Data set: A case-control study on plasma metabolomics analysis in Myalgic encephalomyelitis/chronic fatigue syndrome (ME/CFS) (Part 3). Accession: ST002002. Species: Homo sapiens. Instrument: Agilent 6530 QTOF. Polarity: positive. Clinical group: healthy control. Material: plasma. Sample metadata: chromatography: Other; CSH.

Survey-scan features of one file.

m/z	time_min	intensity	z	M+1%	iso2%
125.093	1.51	6.5e3	-	-	-
258.099	1.51	5.3e3	-	-	-
532.902	1.51	4.9e3	-	-	-
253.237	1.51	3.9e3	-	-	-
139.119	1.51	3.2e3	-	-	-
157.115	1.51	3.0e3	-	-	-
585.227	1.52	1.3e4	1	33	41
162.119	1.52	4.1e3	-	-	-
383.322	1.52	2.5e3	-	-	-
189.059	1.52	2.5e3	-	-	-
621.204	1.53	3.8e3	-	-	-
276.197	1.53	3.1e3	-	-	-
454.290	1.53	2.9e3	-	-	-
258.103	1.54	5.5e3	-	-	-
255.233	1.54	3.8e3	-	-	-
228.203	1.54	2.5e3	-	-	-
367.265	1.55	3.6e3	-	-	-
783.497	1.55	2.4e3	-	-	-
165.112	1.56	5.2e3	-	-	-
447.268	1.57	1.1e4	-	-	-
300.146	1.57	9.4e3	-	-	-
898.606	1.57	3.6e3	-	-	-
453.224	1.57	3.4e3	-	-	-
390.269	1.57	3.1e3	-	-	-
230.243	1.57	2.7e3	-	-	-
502.346	1.57	2.6e3	-	-	-
504.350	1.58	1.0e4	1	37	-
329.160	1.58	1.0e4	-	-	-
426.205	1.58	2.7e3	-	-	-
476.319	1.58	2.7e3	-	-	-
125.089	1.59	6.4e3	-	-	-
854.581	1.59	5.1e3	1	46	29
170.117	1.59	4.3e3	-	-	-
448.277	1.59	4.1e3	-	-	-
374.301	1.59	4.0e3	-	-	-
330.168	1.59	3.0e3	-	-	-
417.365	1.59	2.8e3	-	-	-
810.557	1.59	9.0e3	1	48	-
766.529	1.60	1.1e4	1	48	23
360.250	1.61	7.2e3	-	-	-
253.240	1.61	4.3e3	-	-	-
766.532	1.62	9.9e3	1	55	26
293.248	1.62	2.9e3	-	-	-
332.328	1.63	1.1e4	-	-	-
241.222	1.63	6.2e3	-	-	-
300.286	1.63	6.1e3	-	-	-
135.084	1.63	3.7e3	-	-	-
612.242	1.63	2.6e3	-	-	-
162.115	1.64	3.6e3	-	-	-
520.883	1.64	3.4e3	-	-	-
228.206	1.64	3.0e3	-	-	-
330.331	1.64	2.5e3	-	-	-
628.311	1.64	2.6e3	-	-	-
122.066	1.65	1.3e4	-	-	-
502.371	1.65	1.3e4	1	27	-
458.344	1.65	9.6e3	1	29	-
611.242	1.65	6.9e3	-	-	-
414.324	1.65	4.2e3	-	-	-
544.336	1.65	3.7e3	-	-	-
559.954	1.66	2.5e3	-	-	-
572.366	1.67	3.2e3	-	-	-
547.925	1.68	4.7e3	-	-	-
299.255	1.68	3.9e3	-	-	-
214.192	1.68	3.0e3	-	-	-
270.021	1.68	2.5e3	-	-	-
341.352	1.69	5.6e3	-	-	-
206.092	1.69	2.8e3	-	-	-
480.339	1.69	8.0e3	-	-	-
300.147	1.70	9.8e3	-	-	-
139.122	1.70	4.7e3	-	-	-
374.299	1.70	4.6e3	-	-	-
239.147	1.70	3.3e3	-	-	-
417.366	1.70	2.7e3	-	-	-
123.079	1.70	2.6e3	-	-	-
480.344	1.72	8.2e3	-	-	-
348.308	1.72	3.0e3	-	-	-
367.265	1.72	2.8e3	-	-	-
170.120	1.72	2.7e3	-	-	-
214.091	1.73	3.9e3	-	-	-
228.208	1.74	2.8e3	-	-	-
352.256	1.75	3.4e3	-	-	-
253.236	1.76	4.1e3	-	-	-
350.299	1.77	8.5e3	-	-	-
482.363	1.77	5.0e3	-	-	-
380.281	1.77	3.2e3	-	-	-
214.191	1.77	3.0e3	-	-	-
152.050	1.77	2.9e3	-	-	-
276.197	1.78	3.6e3	-	-	-
535.911	1.78	2.9e3	-	-	-
283.261	1.78	4.1e3	-	-	-
347.247	1.78	3.6e3	-	-	-
299.254	1.78	3.4e3	-	-	-
346.240	1.79	5.0e3	-	-	-
242.121	1.79	4.7e3	-	-	-
299.258	1.79	3.1e3	-	-	-
222.114	1.82	2.9e3	-	-	-
140.077	1.82	2.8e3	-	-	-
695.164	1.83	5.8e3	-	-	-
152.052	1.83	4.2e3	-	-	-
548.369	1.83	3.9e3	1	39	-
